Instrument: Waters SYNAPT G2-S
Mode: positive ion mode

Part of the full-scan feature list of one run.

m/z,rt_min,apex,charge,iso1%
261.109,6.95,5.2e3,-,-
203.106,6.95,2.5e3,-,-
118.086,6.95,1.6e3,-,-
437.213,7.01,4.1e4,1,22
255.210,7.01,2.2e4,-,-
340.248,7.01,1.1e4,-,-
203.179,7.01,8.6e3,-,-
339.267,7.01,2.5e3,-,-
215.179,7.01,2.3e3,-,-
379.210,7.01,2.2e3,-,-
147.117,7.01,1.9e3,-,-
361.200,7.01,1.5e3,-,-
199.148,7.01,1.4e3,-,-
145.102,7.01,1.4e3,-,-
159.117,7.01,1.1e3,-,-
353.247,7.09,1.1e4,-,-
163.148,7.09,2.2e3,-,-
223.169,7.09,1.4e3,-,-
325.162,7.09,1.2e3,-,-
187.148,7.09,1.1e3,-,-
205.159,7.09,1.1e3,-,-
414.299,7.15,6.0e4,1,26
448.304,7.23,1.8e5,-,-
355.262,7.23,1.2e4,-,-
430.294,7.23,1.2e4,-,-
342.263,7.23,4.4e3,-,-
373.273,7.23,4.2e3,-,-
288.289,7.29,9.9e3,-,-
240.232,7.35,3.6e3,-,-
141.983,7.35,1.5e3,-,-
271.187,7.35,1.1e3,-,-
419.203,7.43,1.8e3,-,-
449.251,7.56,2.3e3,1,27
115.964,7.62,1.7e3,-,-
135.044,7.62,1.6e3,-,-
493.276,7.62,1.2e3,-,-
139.988,7.70,3.8e3,-,-
316.320,7.81,4.2e4,-,-
100.957,7.81,2.0e3,-,-
307.188,8.08,1.3e3,-,-
359.240,8.16,1.7e4,1,20
375.213,8.16,1.4e3,-,-
312.084,8.41,1.4e3,-,-
360.362,8.55,2.7e3,-,-
365.135,8.63,1.2e4,1,20
335.125,8.68,6.6e3,-,-
313.234,8.68,4.2e3,-,-
299.161,8.68,1.2e3,1,18
124.965,8.68,1.1e3,-,-
301.141,8.82,4.9e3,-,-
283.225,9.01,2.4e3,-,-
228.232,9.01,1.9e3,-,-
341.265,9.34,1.3e4,-,-
385.291,9.34,9.9e3,-,-
297.239,9.34,7.5e3,-,-
173.078,9.42,1.3e3,-,-
144.102,9.47,3.4e3,-,-
311.255,9.55,7.3e3,1,20
355.281,9.55,4.3e3,1,15
170.096,9.61,1.9e3,-,-
282.278,9.67,1.1e3,-,-
325.270,9.88,1.7e3,-,-
369.297,9.94,3.9e3,-,-
413.322,9.94,2.9e3,-,-
217.105,10.07,1.5e3,-,-
225.149,10.44,6.3e3,-,-
393.296,10.66,3.3e3,-,-
312.083,11.77,2.2e3,-,-
209.154,11.83,1.4e3,-,-
610.183,12.27,2.2e3,-,-
611.182,12.27,1.6e3,1,61
311.080,12.32,1.5e4,-,-
229.141,12.78,1.8e4,-,-
226.152,12.78,1.3e3,1,15
230.144,13.16,3.2e3,-,-
242.926,13.24,2.5e3,-,-
378.899,13.24,1.8e3,-,-
430.913,13.24,1.7e3,-,-
258.899,13.24,1.5e3,-,-
226.951,13.30,3.9e3,-,-
103.956,13.30,2.5e3,-,-
362.926,13.30,2.0e3,-,-
144.982,13.30,1.3e3,-,-
124.087,13.35,6.5e3,-,-
247.167,13.35,3.7e3,-,-
125.082,13.35,1.4e3,-,-
139.988,13.43,1.6e4,1,7
100.957,13.43,8.7e3,-,-
115.964,13.43,5.9e3,-,-
124.965,13.43,4.5e3,-,-
117.959,13.43,2.2e3,-,-
182.962,13.43,1.9e3,-,-
126.960,13.43,1.9e3,-,-
102.954,13.43,1.6e3,-,-
165.991,13.43,1.5e3,-,-
100.510,13.43,1.3e3,-,-
143.959,13.43,1.2e3,-,-
125.986,13.49,5.9e3,-,-
131.930,13.49,2.0e3,-,-
137.964,13.49,1.9e3,-,-
184.885,13.49,1.2e3,-,-
230.890,13.57,1.4e3,-,-
111.968,13.62,1.2e3,-,-
141.959,13.70,4.1e3,-,-
113.964,13.76,2.0e4,-,-
137.987,13.76,1.5e4,1,8
142.966,13.82,3.5e3,-,-
208.943,13.90,2.4e3,-,-
112.956,13.90,2.3e3,-,-
131.951,13.90,2.0e3,-,-
167.917,13.90,2.0e3,1,9
158.961,13.90,1.8e3,-,-
116.975,13.95,1.3e3,-,-
276.883,14.09,1.4e3,-,-
130.978,14.09,1.4e3,-,-
